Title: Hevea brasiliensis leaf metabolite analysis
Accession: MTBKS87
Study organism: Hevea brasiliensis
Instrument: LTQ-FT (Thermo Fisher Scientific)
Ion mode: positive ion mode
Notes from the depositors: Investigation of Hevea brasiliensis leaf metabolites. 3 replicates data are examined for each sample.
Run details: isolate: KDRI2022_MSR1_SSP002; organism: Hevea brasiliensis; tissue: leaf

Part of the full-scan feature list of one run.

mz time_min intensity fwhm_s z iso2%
405.196 34.91 8.9e3 38 - -
814.990 34.91 8.5e3 7 - -
811.921 34.93 2.4e4 102 - -
734.303 34.93 1.8e4 8 - -
417.210 34.93 1.4e4 8 - -
436.291 34.93 9.3e3 5 - -
304.634 34.93 9.0e3 11 - -
718.240 34.93 6.5e3 11 - -
208.038 34.93 5.7e3 18 - -
739.258 34.96 1.7e4 8 - -
748.250 34.96 1.6e4 8 1 -
531.148 34.96 1.6e4 7 - -
585.158 34.96 1.5e4 7 - -
526.192 34.96 1.3e4 7 - -
553.262 34.96 1.3e4 12 - -
773.279 34.96 1.2e4 5 - -
580.203 34.96 1.0e4 7 - -
491.336 34.96 9.6e3 30 - -
509.165 34.96 6.9e3 5 - -
441.246 34.96 6.9e3 8 - -
801.297 34.96 6.8e3 6 - -
685.247 34.96 6.2e3 12 - -
748.227 34.98 2.3e4 8 1 -
535.109 34.98 1.6e4 7 - -
304.641 34.98 1.3e4 17 2 -
249.206 35.03 8.9e3 7 - -
359.764 35.03 6.0e3 7 - -
657.182 35.05 2.8e4 7 - -
526.294 35.05 2.2e4 6 2 -
311.995 35.05 1.6e4 18 - -
1034.482 35.05 1.6e4 6 - -
674.209 35.05 1.3e4 6 - -
517.781 35.05 9.8e3 6 - -
593.199 35.05 7.0e3 17 - -
596.210 35.05 6.2e3 6 - -
688.244 35.07 1.9e4 6 1 -
419.170 35.07 1.4e4 9 - -
955.361 35.07 1.3e4 17 1 -
601.165 35.07 1.2e4 7 - -
304.634 35.07 9.6e3 22 - -
506.162 35.07 7.6e3 10 - -
794.309 35.10 2.5e4 11 - -
495.184 35.10 1.6e4 10 - -
718.240 35.10 1.5e4 7 - -
995.353 35.10 1.3e4 16 - -
570.325 35.10 9.2e3 23 2 -
718.219 35.10 9.1e3 12 - -
990.398 35.10 8.3e3 17 - -
861.250 35.10 7.7e3 11 - -
539.576 35.10 6.1e3 14 - -
397.152 35.10 6.0e3 8 - -
625.226 35.12 3.4e4 12 1 110
379.039 35.12 2.6e4 15 - -
597.233 35.12 2.2e4 13 1 -
561.158 35.12 2.0e4 7 - -
539.176 35.12 1.9e4 7 - -
794.283 35.12 1.9e4 11 1 -
799.237 35.12 1.8e4 11 1 -
556.203 35.12 1.4e4 7 - -
810.298 35.12 9.6e3 6 - -
620.271 35.12 9.4e3 11 - -
401.160 35.16 6.5e3 10 - -
414.633 35.19 3.4e4 11 2 -
417.155 35.19 3.4e4 13 - -
412.164 35.19 2.6e4 6 - -
419.170 35.19 2.1e4 8 - -
509.166 35.19 1.9e4 6 - -
491.336 35.19 1.8e4 10 - -
540.613 35.19 1.8e4 62 - -
795.347 35.19 1.4e4 11 - -
276.424 35.19 1.4e4 10 - -
443.630 35.19 8.9e3 10 - -
209.081 35.19 8.3e3 8 - -
298.189 35.19 6.6e3 10 - -
412.168 35.23 3.4e4 8 - -
891.261 35.23 3.0e4 8 - -
566.223 35.23 2.2e4 6 1 -
311.001 35.23 7.5e3 24 - -
811.403 35.30 1.8e4 17 - -
413.633 35.30 1.7e4 8 - -
764.299 35.30 1.6e4 15 1 -
764.275 35.30 1.5e4 15 1 -
553.596 35.30 1.1e4 62 - -
769.230 35.30 1.1e4 16 - -
417.209 35.30 9.6e3 19 - -
382.029 35.30 7.0e3 17 - -
770.257 35.30 6.6e3 16 - -
389.159 35.30 6.5e3 8 - -
1123.726 35.30 5.8e3 66 - -
371.149 35.30 5.4e3 17 - -
298.189 35.30 5.4e3 12 - -
271.188 35.32 2.1e4 23 - -
387.144 35.32 1.2e4 9 - -
309.004 35.32 9.2e3 23 - -
799.237 35.34 2.3e4 13 1 -
1124.648 35.34 1.2e4 40 - -
305.142 35.34 9.3e3 15 - -
469.354 35.36 3.1e4 23 - -
428.639 35.36 2.5e4 8 2 -
794.283 35.36 2.4e4 15 1 -
271.188 35.36 2.0e4 7 - -
405.196 35.36 9.6e3 19 - -
397.151 35.36 8.1e3 10 - -
249.206 35.36 8.1e3 28 - -
305.136 35.36 7.4e3 60 - -
379.039 35.39 3.4e4 26 - -
311.995 35.39 2.0e4 35 - -
799.264 35.39 2.0e4 15 1 -
380.022 35.39 1.6e4 780 - -
405.208 35.39 1.1e4 42 - -
304.634 35.39 1.1e4 19 - -
456.244 35.41 3.5e4 6 - -
429.152 35.41 2.2e4 6 - -
236.184 35.41 1.8e4 10 - -
304.641 35.41 1.6e4 12 - -
381.036 35.41 1.3e4 6 - -
881.322 35.41 1.1e4 13 - -
461.185 35.41 8.7e3 7 - -
814.989 35.41 6.4e3 19 - -
1025.364 35.43 1.3e4 5 - -
793.308 35.43 1.1e4 10 - -
598.237 35.43 8.4e3 7 - -
826.340 35.46 6.2e3 8 - -
1055.375 35.50 3.3e4 7 1 -
534.197 35.50 9.7e3 7 - -
405.208 35.50 9.7e3 10 - -
1055.346 35.50 7.9e3 21 - -
559.309 35.50 7.1e3 12 - -
822.409 35.50 6.5e3 28 - -
1050.418 35.52 2.5e4 8 1 -
545.202 35.52 2.3e4 5 - -
580.239 35.52 1.2e4 6 - -
536.173 35.52 7.9e3 10 - -
1125.602 35.52 6.7e3 83 - -
611.247 35.52 6.4e3 8 - -
441.245 35.55 2.4e4 6 - -
266.233 35.55 9.3e3 18 - -
990.398 35.57 2.1e4 8 1 -
305.142 35.57 8.2e3 23 - -
359.765 35.57 7.9e3 15 - -
566.223 35.57 6.6e3 8 - -
851.294 35.57 6.4e3 12 - -
769.255 35.59 2.5e4 11 1 -
764.299 35.59 2.4e4 8 1 -
764.276 35.59 2.1e4 8 1 -
769.230 35.59 1.9e4 8 1 -
413.634 35.59 1.6e4 6 - -
944.338 35.59 1.5e4 8 1 -
441.233 35.59 9.0e3 7 - -
567.222 35.59 8.7e3 7 - -
623.209 35.59 7.4e3 21 - -
389.159 35.59 5.8e3 11 - -
307.994 35.62 1.6e4 167 - -
541.280 35.62 6.4e3 18 - -
1025.364 35.64 3.1e4 10 1 -
1020.409 35.64 2.7e4 11 1 -
236.184 35.64 2.2e4 12 - -
553.262 35.64 1.3e4 14 - -
881.321 35.64 1.2e4 15 - -
521.168 35.64 1.1e4 5 - -
617.261 35.64 1.1e4 7 - -
405.207 35.64 7.6e3 8 - -
405.196 35.64 7.5e3 50 - -
469.354 35.66 2.7e4 19 1 -
777.311 35.66 7.0e3 15 - -
266.233 35.66 6.6e3 17 - -
799.280 35.68 2.2e4 10 - -
417.210 35.68 1.5e4 10 - -
811.376 35.68 1.3e4 43 - -
471.257 35.68 8.2e3 12 - -
795.328 35.68 7.1e3 10 - -
799.263 35.68 6.5e3 10 - -
547.309 35.71 1.9e4 8 - -
507.317 35.71 1.8e4 10 - -
542.354 35.71 1.0e4 12 - -
553.596 35.71 9.9e3 12 - -
613.228 35.71 8.4e3 10 - -
882.325 35.71 7.2e3 10 - -
843.456 35.73 1.3e4 83 1 -
775.296 35.73 8.5e3 19 - -
577.205 35.73 6.6e3 6 - -
492.244 35.75 1.7e4 8 - -
581.236 35.75 1.1e4 12 - -
851.311 35.78 2.5e4 14 1 -
810.942 35.78 6.8e3 32 - -
851.261 35.78 6.4e3 8 - -
540.947 35.80 1.8e4 18 - -
304.641 35.80 1.5e4 37 - -
995.354 35.82 2.8e4 11 1 -
990.399 35.82 2.1e4 11 1 -
381.036 35.82 1.2e4 41 - -
995.289 35.82 6.3e3 8 - -
379.039 35.84 2.8e4 17 - -
506.162 35.84 9.2e3 8 2 -
827.275 35.84 8.7e3 7 - -
822.320 35.84 7.7e3 11 - -
995.329 35.84 6.1e3 17 - -
851.294 35.84 5.3e3 17 1 -
655.310 35.91 2.2e4 8 - -
271.188 35.94 2.0e4 23 - -
